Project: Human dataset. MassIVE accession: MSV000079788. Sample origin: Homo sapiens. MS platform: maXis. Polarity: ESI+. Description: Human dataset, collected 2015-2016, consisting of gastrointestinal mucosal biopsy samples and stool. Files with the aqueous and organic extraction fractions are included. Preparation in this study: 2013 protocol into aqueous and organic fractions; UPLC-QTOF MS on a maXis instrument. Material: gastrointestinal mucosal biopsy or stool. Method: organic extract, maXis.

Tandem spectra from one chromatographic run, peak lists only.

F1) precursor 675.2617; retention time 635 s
675.2629 <1000>;
184.0585 <228>;
643.2389 <79>;
367.1710 <45>;
644.2522 <37>;
338.3162 <36>;
265.2563 <34>;
338.1592 <31>;
339.3145 <30>;
389.7203 <29>;
337.1645 <27>;
323.1723 <25>;
407.1595 <25>;
283.1280 <25>;
155.1144 <23>;
311.2673 <23>;
339.1186 <23>;
657.2410 <23>;
614.1686 <23>;
266.2303 <22>;
177.0761 <22>;
401.9713 <22>

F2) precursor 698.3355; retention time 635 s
653.2807 <1000>;
654.2847 <426>;
597.2214 <108>;
184.0571 <101>;
655.2891 <92>;
656.2850 <53>;
264.2456 <40>;
598.2307 <37>;
385.1997 <33>;
507.3060 <30>;
338.2539 <29>;
360.2899 <28>;
95.0812 <26>;
599.2202 <26>;
367.1708 <25>;
268.2397 <24>;
368.1718 <24>;
255.0544 <23>;
340.3090 <23>;
391.0713 <23>;
124.9877 <21>;
185.0675 <21>

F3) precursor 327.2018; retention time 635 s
327.2021 <1000>;
256.2395 <385>;
284.2740 <261>;
285.2518 <255>;
187.1527 <243>;
135.1068 <241>;
117.9478 <167>;
121.0878 <158>;
200.1905 <158>;
251.8894 <158>;
266.0500 <146>;
130.1164 <144>;
219.0437 <144>;
145.0923 <140>;
243.2160 <138>;
157.1136 <136>;
257.2427 <134>;
180.0936 <130>;
95.0754 <126>;
115.9537 <125>;
201.1140 <125>;
303.2629 <125>

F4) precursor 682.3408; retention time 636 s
637.2873 <1000>;
353.1604 <476>;
581.2356 <236>;
495.3616 <211>;
638.2919 <205>;
643.2407 <197>;
184.0619 <163>;
582.2358 <157>;
621.2554 <126>;
355.1672 <117>;
354.1666 <115>;
327.1364 <110>;
639.2899 <107>;
660.7980 <100>;
496.3837 <93>;
409.1966 <90>;
173.0237 <88>;
179.1665 <88>;
224.1059 <87>;
241.0482 <87>;
644.2428 <87>;
327.2036 <81>

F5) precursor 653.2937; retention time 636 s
653.2932 <1000>;
637.3010 <182>;
597.2366 <130>;
353.1658 <122>;
184.0604 <95>;
367.1805 <86>;
447.1446 <81>;
638.3002 <78>;
311.1214 <55>;
161.0265 <54>;
581.2399 <53>;
337.1711 <38>;
297.1069 <37>;
598.2375 <36>;
599.2432 <31>;
227.0696 <29>;
162.0306 <29>;
255.0667 <26>;
159.0681 <26>;
165.0226 <26>;
283.1244 <26>;
160.9689 <25>

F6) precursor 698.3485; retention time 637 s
653.2937 <1000>;
654.2958 <423>;
655.2968 <143>;
184.0608 <63>;
597.2369 <55>;
623.2853 <53>;
361.3029 <51>;
598.2338 <40>;
360.2952 <39>;
371.1700 <35>;
269.1143 <32>;
367.1797 <31>;
255.0616 <30>;
448.1382 <29>;
283.1286 <28>;
227.1831 <28>;
656.2991 <25>;
223.9492 <24>;
369.1539 <22>;
225.0004 <21>;
695.3347 <21>;
561.4807 <20>

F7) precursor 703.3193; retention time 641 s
184.0665 <1000>;
393.1649 <189>;
439.1250 <147>;
703.3207 <143>;
338.1765 <70>;
185.0689 <56>;
339.2763 <48>;
394.1673 <39>;
109.0977 <30>;
313.2594 <30>;
124.9963 <28>;
266.2679 <23>

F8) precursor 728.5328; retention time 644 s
337.2618 <1000>;
339.2793 <794>;
184.0674 <558>;
392.2773 <263>;
589.5331 <255>;
371.1890 <253>;
667.4559 <194>;
623.3045 <159>;
307.2893 <150>;
340.2803 <149>;
306.2670 <129>;
149.1288 <120>;
315.1285 <120>;
666.4573 <117>;
725.5358 <114>;
135.1144 <111>;
137.1254 <104>;
624.3137 <99>;
591.5641 <98>;
361.0753 <95>;
485.5772 <81>;
285.9829 <79>

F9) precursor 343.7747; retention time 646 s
184.0667 <1000>;
264.2588 <848>;
124.9948 <380>;
265.2633 <285>;
219.1915 <115>;
123.0719 <109>;
184.9783 <108>;
166.0510 <101>;
111.0748 <96>;
161.1270 <95>;
110.1028 <93>;
169.0255 <93>;
204.1333 <93>;
236.2315 <93>;
312.0740 <92>;
136.0709 <90>;
281.1849 <89>;
301.1491 <85>;
114.9820 <82>;
181.0122 <82>;
264.8246 <82>;
167.0698 <81>

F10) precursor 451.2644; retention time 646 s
451.2631 <1000>;
341.9284 <71>;
245.0000 <67>;
341.3032 <59>;
223.9878 <59>;
351.1380 <56>;
109.0998 <55>;
177.0151 <55>;
414.3087 <55>;
167.1006 <53>;
147.1096 <52>;
350.2483 <52>;
266.9906 <50>;
350.0884 <49>;
327.2262 <49>;
99.9789 <48>;
253.0010 <48>;
295.1634 <48>;
300.0497 <48>;
361.9081 <48>;
431.6945 <48>;
123.1129 <47>

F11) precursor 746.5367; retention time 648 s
184.0646 <1000>;
605.5197 <422>;
606.5218 <190>;
603.5038 <81>;
607.5270 <74>;
185.0687 <52>;
267.2554 <41>;
265.2397 <38>;
308.2798 <38>;
339.2720 <37>;
604.5088 <35>;
124.9941 <31>;
341.2911 <27>

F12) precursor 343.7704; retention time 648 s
184.0646 <1000>;
264.2547 <653>;
124.9934 <228>;
265.2592 <199>;
185.0680 <129>;
256.2464 <98>;
149.1233 <78>;
189.0237 <73>;
99.0005 <65>;
155.9823 <65>;
325.1552 <58>;
170.9936 <53>;
266.2569 <52>;
280.8923 <50>;
251.8964 <50>;
156.1685 <49>;
321.8055 <49>;
107.0757 <48>;
285.2095 <46>;
188.9909 <45>;
239.1281 <44>;
153.9878 <44>

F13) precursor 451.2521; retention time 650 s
451.2528 <1000>;
184.0618 <193>;
112.9914 <154>;
173.0034 <120>;
121.0966 <114>;
341.2790 <111>;
189.0399 <107>;
104.1023 <105>;
227.9801 <105>;
133.0930 <103>;
372.7838 <103>;
257.1278 <100>;
344.0180 <100>;
321.9325 <99>;
433.3865 <99>;
107.0822 <97>;
187.0284 <97>;
212.9976 <94>;
395.2247 <93>;
195.9506 <91>;
332.8220 <91>;
150.0910 <89>

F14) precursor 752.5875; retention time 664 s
184.0811 <1000>;
363.3077 <363>;
185.0865 <285>;
361.2897 <182>;
203.1848 <180>;
392.3080 <133>;
337.2859 <108>;
186.0894 <107>;
125.0072 <105>;
204.0952 <105>;
364.3098 <101>;
607.5786 <101>;
578.5448 <100>;
109.1087 <96>;
219.1877 <89>;
389.3141 <88>;
374.9530 <87>;
175.1594 <86>;
362.2958 <86>;
608.5833 <86>;
155.0198 <83>;
577.5501 <81>

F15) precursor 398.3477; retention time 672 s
184.0783 <1000>;
264.2671 <314>;
270.0230 <248>;
176.9910 <226>;
316.1682 <226>;
115.9662 <214>;
117.9606 <197>;
216.0450 <187>;
186.9836 <175>;
331.9654 <172>;
219.0836 <170>;
377.0138 <168>;
116.9676 <158>;
119.9553 <152>;
229.0598 <152>;
98.9854 <146>;
127.9491 <146>;
183.0444 <146>;
287.1758 <146>;
137.1336 <144>;
118.9654 <142>;
264.0512 <138>

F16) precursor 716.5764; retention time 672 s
184.0776 <1000>;
264.2729 <723>;
265.2775 <166>;
518.5015 <148>;
536.5145 <141>;
252.2742 <139>;
282.2834 <86>;
519.5030 <77>;
185.0792 <70>;
538.5217 <58>;
520.5157 <56>;
506.5006 <52>;
253.2776 <48>;
507.5045 <45>;
255.2750 <38>;
537.5217 <38>;
575.5090 <38>;
698.5720 <37>;
247.2476 <35>;
314.2689 <33>;
272.2612 <31>;
146.9856 <30>

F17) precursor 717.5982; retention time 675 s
184.0764 <1000>;
264.2728 <393>;
265.2753 <161>;
518.5012 <99>;
252.2749 <86>;
536.5143 <75>;
538.5312 <47>;
519.5008 <43>;
185.0804 <42>;
282.2853 <41>;
506.5008 <40>;
577.5209 <35>;
520.5129 <29>;
537.5150 <25>;
339.2991 <23>;
247.2433 <21>;
109.1017 <21>

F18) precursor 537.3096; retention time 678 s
537.3095 <1000>;
352.0025 <65>;
364.1688 <62>;
293.1677 <55>;
269.1392 <55>;
106.0900 <52>;
342.1560 <52>;
118.9661 <52>;
199.9911 <52>;
495.1825 <52>;
248.9243 <51>;
364.2668 <50>;
426.3027 <49>;
479.3128 <49>;
241.1581 <48>;
154.9939 <48>;
243.9380 <48>;
311.3063 <48>;
124.0869 <47>;
124.1223 <47>;
233.9039 <47>;
342.2589 <47>

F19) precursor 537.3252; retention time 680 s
537.3245 <1000>;
497.2968 <42>;
441.1366 <34>;
339.0275 <33>;
529.1948 <33>;
277.1580 <28>;
417.3760 <27>;
184.0774 <27>;
184.9336 <27>;
450.3103 <27>;
261.0611 <27>;
118.9798 <26>;
366.1351 <26>;
255.0802 <26>;
311.3129 <26>;
364.1865 <26>;
111.0863 <25>;
103.0415 <25>;
123.0888 <25>;
314.1134 <25>;
503.8841 <25>;
307.1767 <24>

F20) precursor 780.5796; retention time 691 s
184.0782 <1000>;
146.9853 <123>;
389.3119 <121>;
361.2845 <68>;
595.4893 <57>;
780.5728 <56>;
185.0812 <50>;
390.3248 <42>;
719.4787 <38>;
598.5143 <35>;
392.3032 <34>;
778.5562 <32>;
641.5994 <32>;
135.1189 <31>;
420.3262 <27>;
596.4857 <27>;
599.5101 <24>;
640.5990 <24>;
294.3232 <24>;
597.4991 <23>;
577.5300 <23>;
720.4834 <21>

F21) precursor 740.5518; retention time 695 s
599.5276 <1000>;
184.0798 <438>;
600.5293 <402>;
603.5561 <307>;
601.5436 <226>;
263.2462 <154>;
149.1385 <117>;
337.2899 <110>;
109.1069 <95>;
598.5174 <92>;
133.1034 <87>;
597.5087 <87>;
306.2921 <83>;
341.3242 <77>;
264.2583 <62>;
137.1376 <62>;
338.2834 <61>;
161.1365 <59>;
186.0856 <57>;
313.2858 <56>;
737.6037 <54>;
462.3206 <51>

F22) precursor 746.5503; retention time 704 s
184.0687 <1000>;
605.5339 <344>;
606.5355 <134>;
603.5200 <57>;
607.5449 <51>;
185.0723 <37>;
124.9969 <34>;
744.5286 <32>;
308.2863 <31>;
339.2786 <28>

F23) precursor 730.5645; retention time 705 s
184.0728 <1000>;
339.2880 <223>;
337.2724 <113>;
392.2914 <94>;
523.4645 <65>;
146.9804 <64>;
185.0768 <61>;
545.4518 <53>;
728.5115 <53>;
589.5495 <41>;
669.4360 <39>;
338.2736 <38>;
340.2892 <33>;
307.3003 <32>;
265.2496 <27>;
109.1010 <21>;
155.0092 <21>;
367.3169 <21>;
125.0003 <20>;
670.4504 <20>

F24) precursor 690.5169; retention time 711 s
549.4944 <1000>;
550.4987 <351>;
551.5034 <160>;
184.0762 <132>;
237.2292 <80>;
239.2420 <65>;
282.2852 <63>;
311.2633 <59>;
280.2675 <58>;
220.2202 <52>;
93.0778 <51>;
313.2807 <47>;
99.0801 <45>;
107.0847 <45>;
598.5323 <44>;
121.1022 <42>;
155.0158 <42>;
212.2061 <42>;
281.2679 <42>;
308.3003 <42>;
95.0856 <40>;
285.1643 <40>

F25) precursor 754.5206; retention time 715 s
184.0694 <1000>;
146.9780 <171>;
571.4541 <120>;
695.4461 <99>;
754.5182 <73>;
363.2808 <72>;
549.4747 <61>;
696.4488 <55>;
572.4644 <53>;
337.2686 <52>;
185.0742 <43>;
339.2777 <40>;
361.2673 <38>;
550.4752 <38>;
307.2925 <34>;
109.1009 <27>;
121.0984 <23>;
335.3265 <23>;
362.2619 <23>;
148.1193 <22>;
124.9981 <21>;
294.3057 <20>

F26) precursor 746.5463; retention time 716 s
184.0675 <1000>;
605.5287 <603>;
606.5322 <250>;
185.0699 <91>;
603.5120 <88>;
607.5366 <64>;
265.2434 <63>;
604.5159 <63>;
341.2931 <38>;
124.9972 <35>;
186.0701 <32>;
266.2457 <32>;
310.2976 <31>;
744.5269 <30>;
361.2602 <29>;
308.2854 <26>;
339.2743 <25>;
123.1122 <23>;
264.2595 <23>;
359.2457 <22>;
267.2582 <22>;
137.1261 <21>

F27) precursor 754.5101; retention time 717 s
184.0669 <1000>;
146.9769 <176>;
754.5066 <107>;
571.4482 <100>;
549.4670 <97>;
695.4366 <92>;
337.2622 <58>;
363.2776 <52>;
572.4575 <45>;
185.0698 <44>;
696.4407 <43>;
361.2610 <39>;
550.4733 <34>;
392.2742 <32>;
124.9944 <31>;
551.4749 <24>;
697.4470 <23>;
294.3070 <22>;
219.1671 <22>;
694.4872 <20>

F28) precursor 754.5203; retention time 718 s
184.0699 <1000>;
146.9783 <275>;
754.5178 <175>;
571.4580 <146>;
695.4456 <96>;
572.4604 <68>;
549.4742 <66>;
363.2804 <56>;
361.2659 <54>;
696.4492 <53>;
337.2653 <48>;
550.4798 <48>;
185.0752 <36>;
124.9984 <33>;
95.0866 <32>;
362.2729 <25>;
294.3051 <25>;
392.2839 <25>;
613.5347 <22>;
133.0995 <22>;
413.1964 <21>

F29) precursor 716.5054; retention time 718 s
184.0699 <1000>;
575.4910 <694>;
576.4948 <348>;
577.5049 <177>;
313.2665 <83>;
265.2523 <68>;
264.2585 <65>;
237.2122 <62>;
308.2894 <60>;
177.1559 <54>;
573.4746 <53>;
280.2621 <50>;
139.1443 <48>;
185.0743 <48>;
184.1048 <47>;
109.0995 <44>;
95.0827 <43>;
239.2336 <42>;
124.9961 <40>;
147.1147 <39>;
338.2717 <38>;
263.2309 <36>

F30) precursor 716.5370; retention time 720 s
575.5144 <1000>;
184.0774 <626>;
576.5175 <409>;
577.5220 <128>;
109.1033 <79>;
263.2400 <64>;
306.2870 <60>;
135.1206 <59>;
573.4995 <50>;
239.2418 <48>;
264.2791 <44>;
95.0880 <42>;
339.2906 <42>;
219.2168 <40>;
147.1185 <38>;
308.2997 <35>;
123.0837 <34>;
265.2585 <34>;
125.0042 <32>;
237.2262 <31>;
123.1193 <29>;
282.2899 <28>

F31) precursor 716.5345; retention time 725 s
575.5140 <1000>;
184.0774 <424>;
576.5146 <356>;
577.5187 <113>;
263.2395 <68>;
239.2396 <63>;
337.2809 <55>;
306.2833 <42>;
123.1177 <34>;
313.2784 <33>;
135.1197 <33>;
109.1019 <30>;
121.1053 <28>;
282.2849 <27>;
119.0854 <26>;
185.0815 <24>;
575.6252 <23>;
95.0883 <22>;
578.5247 <21>;
149.1347 <21>;
155.0136 <20>;
175.1481 <20>

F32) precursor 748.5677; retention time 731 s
184.0839 <1000>;
605.5818 <418>;
385.2943 <273>;
606.5837 <194>;
185.0860 <122>;
364.2828 <54>;
386.2986 <50>;
607.5861 <48>;
746.6451 <40>;
609.5488 <39>;
279.2822 <33>;
266.2989 <32>;
125.0070 <31>;
340.3149 <31>;
607.5335 <30>;
123.1233 <29>;
308.3095 <27>;
109.1056 <27>;
121.1081 <26>;
604.5644 <26>;
133.1073 <26>;
354.2989 <26>

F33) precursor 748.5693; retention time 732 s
184.0843 <1000>;
605.5825 <476>;
385.2941 <241>;
606.5853 <135>;
185.0852 <100>;
386.2972 <80>;
265.2662 <54>;
607.5518 <49>;
266.2996 <49>;
364.2800 <48>;
125.0056 <43>;
607.5867 <37>;
308.3132 <35>;
387.3038 <31>;
149.1401 <31>;
279.2853 <29>;
746.6464 <29>;
365.2846 <28>;
135.1235 <26>;
119.0910 <25>;
267.2828 <24>;
133.1102 <24>

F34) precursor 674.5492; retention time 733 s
311.2763 <1000>;
312.2800 <311>;
184.0847 <253>;
364.2827 <248>;
533.5146 <143>;
285.2634 <142>;
266.2999 <132>;
149.1410 <113>;
279.2814 <103>;
123.1212 <100>;
155.0196 <99>;
534.5195 <96>;
135.1216 <93>;
121.1112 <89>;
111.0931 <86>;
313.2766 <84>;
339.3041 <84>;
340.3127 <81>;
438.3191 <78>;
109.1091 <76>;
107.0902 <74>;
341.2668 <73>

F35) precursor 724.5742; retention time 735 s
361.2973 <1000>;
184.0859 <442>;
364.2848 <304>;
362.2995 <238>;
266.3022 <181>;
279.2869 <179>;
203.1930 <155>;
583.5469 <108>;
269.2434 <95>;
185.0884 <94>;
131.0955 <90>;
119.0938 <80>;
363.3005 <71>;
133.1105 <67>;
337.2956 <64>;
438.3268 <59>;
584.5535 <57>;
280.2896 <53>;
121.1097 <53>;
91.0612 <53>;
365.2890 <53>;
135.1275 <49>

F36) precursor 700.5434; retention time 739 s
337.2817 <1000>;
338.2837 <270>;
364.2687 <188>;
279.2744 <147>;
184.0782 <121>;
559.5176 <96>;
266.2896 <79>;
123.1199 <67>;
311.2646 <64>;
339.2894 <58>;
135.1183 <52>;
306.2871 <50>;
560.5230 <48>;
313.2798 <47>;
147.1199 <46>;
109.1036 <46>;
95.0876 <44>;
263.2406 <43>;
280.2766 <37>;
107.0882 <37>;
151.1504 <36>;
365.2748 <32>

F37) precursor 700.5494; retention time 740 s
337.2845 <1000>;
338.2878 <224>;
364.2726 <192>;
279.2772 <90>;
559.5248 <76>;
266.2926 <62>;
184.0787 <55>;
263.2457 <50>;
560.5263 <44>;
339.2927 <43>;
109.1050 <42>;
311.2664 <42>;
135.1214 <41>;
306.2895 <39>;
313.2829 <37>;
365.2755 <32>;
107.0885 <30>;
155.0147 <26>;
280.2785 <22>;
137.1365 <22>;
307.2872 <21>

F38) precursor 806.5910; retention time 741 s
184.0793 <1000>;
146.9869 <194>;
806.5926 <142>;
623.5187 <133>;
747.5156 <98>;
185.0826 <67>;
624.5250 <61>;
748.5211 <51>;
601.5378 <40>;
625.5367 <33>;
602.5459 <30>;
125.0040 <30>;
627.5538 <22>

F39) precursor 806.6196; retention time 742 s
184.0858 <1000>;
146.9919 <227>;
806.6190 <190>;
623.5413 <159>;
747.5408 <150>;
624.5421 <89>;
748.5439 <79>;
185.0889 <56>;
601.5598 <56>;
125.0076 <32>;
602.5574 <24>;
625.5531 <23>;
361.2972 <23>

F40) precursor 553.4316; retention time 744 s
313.2049 <1000>;
553.4314 <363>;
314.2087 <163>;
315.2031 <95>;
263.2168 <63>;
313.2648 <33>;
550.6727 <33>;
155.1167 <30>;
357.2655 <30>;
123.0927 <29>;
167.0865 <27>;
221.2465 <27>;
455.4939 <27>;
184.1678 <26>;
151.1564 <25>;
163.1606 <25>;
169.0968 <25>;
282.2981 <25>;
462.3798 <25>;
225.1815 <24>;
264.2907 <24>;
270.3031 <23>

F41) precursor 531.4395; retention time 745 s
105.0067 <1000>;
345.2294 <304>;
107.0029 <271>;
363.1933 <230>;
375.2059 <131>;
241.2275 <118>;
414.3175 <86>;
346.2334 <85>;
255.2050 <84>;
172.8890 <81>;
251.1357 <81>;
249.1708 <80>;
458.3078 <80>;
251.0664 <77>;
119.0945 <75>;
123.0231 <75>;
307.1278 <73>;
111.1215 <71>;
169.1974 <71>;
179.0777 <71>;
141.0071 <70>;
159.0204 <70>

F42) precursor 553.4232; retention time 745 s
313.1999 <1000>;
553.4198 <407>;
314.2011 <189>;
263.2125 <109>;
282.2977 <63>;
550.6604 <53>;
312.1914 <51>;
315.2060 <50>;
473.3620 <48>;
318.3221 <44>;
264.2835 <42>;
152.9678 <38>;
301.1618 <35>;
551.6638 <34>;
252.2837 <34>;
520.5509 <34>;
300.2208 <32>;
307.1383 <32>;
135.1261 <31>;
195.0411 <31>;
169.0397 <29>;
452.4329 <29>

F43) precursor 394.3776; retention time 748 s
394.3773 <1000>;
134.1069 <160>;
322.2742 <46>;
323.2837 <40>;
184.0859 <29>;
106.0744 <21>;
135.1122 <16>;
175.0039 <12>;
264.2875 <11>;
324.2909 <10>;
150.0368 <10>;
149.0341 <9>;
336.2992 <9>;
379.2277 <9>;
149.0741 <7>;
251.1988 <7>;
121.1138 <7>;
282.2435 <7>;
151.1589 <7>;
191.0363 <7>;
281.2395 <7>;
171.0126 <7>

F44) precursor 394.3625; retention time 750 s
394.3623 <1000>;
134.1022 <175>;
323.2722 <55>;
322.2656 <38>;
184.0813 <23>;
282.2309 <11>;
264.2828 <11>;
135.1050 <9>;
149.0283 <8>;
336.2771 <8>;
106.0688 <8>;
324.2759 <8>;
133.1053 <7>;
340.3693 <7>;
325.2941 <6>;
204.1863 <6>;
276.9930 <5>;
192.2020 <5>;
303.7934 <5>;
125.0051 <5>

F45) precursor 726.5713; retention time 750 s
337.2868 <1000>;
361.2891 <758>;
363.3022 <444>;
364.2782 <301>;
339.3019 <280>;
390.2921 <260>;
338.2903 <238>;
362.2905 <197>;
585.5474 <185>;
279.2797 <158>;
121.1052 <154>;
266.2946 <154>;
95.0898 <115>;
269.2393 <112>;
135.1232 <95>;
184.0792 <90>;
149.1374 <89>;
589.5437 <76>;
133.1066 <74>;
119.0913 <73>;
109.1049 <71>;
203.1894 <70>

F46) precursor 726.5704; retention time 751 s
337.2869 <1000>;
363.3033 <696>;
361.2884 <579>;
364.2782 <301>;
279.2784 <236>;
585.5464 <213>;
339.3018 <208>;
390.2911 <206>;
338.2887 <173>;
203.1861 <148>;
135.1218 <131>;
362.2903 <120>;
121.1058 <109>;
266.2951 <99>;
292.3106 <98>;
305.2935 <94>;
95.0879 <94>;
149.1376 <93>;
365.2765 <91>;
365.3134 <89>;
161.1366 <86>;
184.0825 <81>

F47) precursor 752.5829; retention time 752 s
361.2868 <1000>;
184.0800 <625>;
387.3075 <531>;
390.2931 <285>;
359.2701 <279>;
362.2906 <274>;
388.3104 <232>;
203.1858 <227>;
159.1231 <163>;
337.2864 <157>;
147.1231 <152>;
119.0891 <142>;
609.5468 <135>;
121.1070 <123>;
105.0736 <121>;
307.3110 <118>;
292.3064 <116>;
360.2746 <116>;
145.1056 <111>;
364.2776 <107>;
109.1056 <104>;
266.2944 <104>

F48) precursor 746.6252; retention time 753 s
184.0872 <1000>;
605.5933 <138>;
603.5772 <110>;
185.0901 <76>;
606.5948 <57>;
604.5796 <48>;
744.6404 <28>;
125.0085 <27>;
746.6255 <25>;
361.3009 <21>

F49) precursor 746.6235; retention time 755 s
184.0870 <1000>;
605.5915 <113>;
603.5762 <110>;
185.0904 <65>;
604.5801 <46>;
606.5958 <46>;
744.6406 <28>

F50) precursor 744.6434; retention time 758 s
184.0885 <1000>;
603.5823 <153>;
605.5979 <117>;
604.5856 <73>;
185.0909 <56>;
601.5676 <39>;
606.5999 <35>;
744.6472 <28>

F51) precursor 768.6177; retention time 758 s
184.0884 <1000>;
627.5842 <405>;
628.5880 <224>;
341.3328 <195>;
629.5961 <64>;
185.0910 <59>;
342.3341 <45>;
330.3040 <34>;
203.1945 <28>;
164.0192 <25>;
627.6686 <25>;
267.2875 <24>;
766.6365 <23>;
171.1300 <22>;
125.0087 <22>;
146.9920 <21>;
119.0929 <20>

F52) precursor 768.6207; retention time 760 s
184.0890 <1000>;
627.5873 <430>;
628.5892 <220>;
341.3334 <209>;
629.5966 <87>;
342.3329 <59>;
361.3005 <53>;
330.3092 <47>;
185.0930 <42>;
203.1974 <39>;
630.5994 <30>;
395.3479 <26>;
625.5715 <25>;
766.6395 <25>;
123.1271 <24>;
164.0206 <24>;
146.9938 <24>;
119.0944 <21>;
707.5621 <20>;
109.1098 <20>

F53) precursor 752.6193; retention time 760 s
361.3029 <1000>;
184.0895 <773>;
389.3383 <528>;
363.3210 <521>;
362.3049 <406>;
146.9951 <366>;
337.3033 <257>;
390.3085 <252>;
387.3215 <227>;
611.5889 <212>;
105.0791 <188>;
364.2917 <188>;
612.5878 <175>;
392.3253 <167>;
364.3244 <154>;
551.5494 <150>;
135.1257 <141>;
573.5341 <123>;
109.1107 <117>;
266.3098 <116>;
359.2863 <114>;
307.3293 <113>

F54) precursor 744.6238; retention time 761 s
184.0899 <1000>;
603.5876 <421>;
604.5905 <189>;
605.6003 <146>;
185.0921 <62>;
265.2753 <50>;
606.6046 <47>;
339.3184 <26>;
109.1106 <23>;
308.3210 <23>

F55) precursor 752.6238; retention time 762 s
184.0897 <1000>;
389.3389 <715>;
361.3056 <713>;
363.3201 <523>;
387.3232 <360>;
147.1311 <225>;
611.5957 <224>;
390.3422 <215>;
364.3191 <200>;
392.3257 <172>;
337.3044 <159>;
121.1132 <158>;
146.9934 <155>;
359.2899 <153>;
388.3258 <150>;
362.3069 <147>;
573.5330 <140>;
201.1842 <136>;
279.2963 <135>;
203.1995 <133>;
390.3116 <127>;
269.2509 <126>

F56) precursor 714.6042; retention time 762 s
577.5689 <1000>;
337.3035 <647>;
184.0907 <248>;
339.3207 <145>;
575.5518 <139>;
378.3102 <137>;
338.3065 <116>;
265.2793 <107>;
578.5691 <98>;
263.2611 <92>;
95.0930 <69>;
239.2577 <65>;
97.1085 <63>;
313.2957 <61>;
149.1437 <58>;
573.5876 <58>;
308.3228 <56>;
135.1297 <55>;
576.5544 <53>;
121.1110 <50>;
577.6457 <49>;
325.2984 <46>

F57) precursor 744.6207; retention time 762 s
184.0896 <1000>;
603.5861 <548>;
604.5897 <250>;
605.5995 <153>;
185.0924 <64>;
606.6014 <48>;
265.2762 <45>;
601.5697 <40>;
109.1103 <33>;
263.2592 <32>;
308.3207 <29>;
306.3043 <27>;
339.3191 <24>;
123.1285 <23>;
267.2916 <21>;
95.0939 <21>;
341.3350 <21>

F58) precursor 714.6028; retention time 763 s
577.5674 <1000>;
337.3024 <573>;
184.0891 <570>;
338.3043 <179>;
575.5519 <175>;
109.1099 <145>;
339.3165 <129>;
239.2587 <113>;
308.3202 <112>;
573.5692 <105>;
265.2760 <100>;
325.2972 <92>;
378.3039 <87>;
135.1281 <82>;
454.3318 <78>;
293.3094 <78>;
578.5761 <76>;
177.1811 <71>;
149.1470 <64>;
107.0931 <63>;
137.1425 <61>;
712.4958 <58>

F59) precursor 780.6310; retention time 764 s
184.0895 <1000>;
146.9941 <336>;
723.5535 <134>;
599.5496 <103>;
577.5683 <72>;
600.5567 <64>;
361.3055 <62>;
385.3076 <61>;
721.5370 <58>;
780.6202 <57>;
389.3372 <50>;
724.5604 <35>;
578.5724 <34>;
390.3390 <27>;
185.0885 <24>;
597.5363 <23>;
601.5885 <22>;
125.0123 <22>;
111.1284 <22>;
387.3223 <21>;
392.3221 <21>;
307.3280 <21>

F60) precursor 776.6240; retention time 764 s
184.0893 <1000>;
385.3051 <210>;
185.0919 <138>;
633.6313 <81>;
307.3215 <78>;
389.3362 <68>;
294.3383 <56>;
387.3221 <50>;
386.3124 <49>;
117.0803 <45>;
339.3201 <42>;
392.3255 <41>;
146.9935 <40>;
731.5707 <40>;
634.6343 <39>;
361.3025 <37>;
393.3320 <33>;
121.1142 <32>;
773.6787 <32>;
93.0756 <28>;
216.0779 <27>;
125.0111 <27>
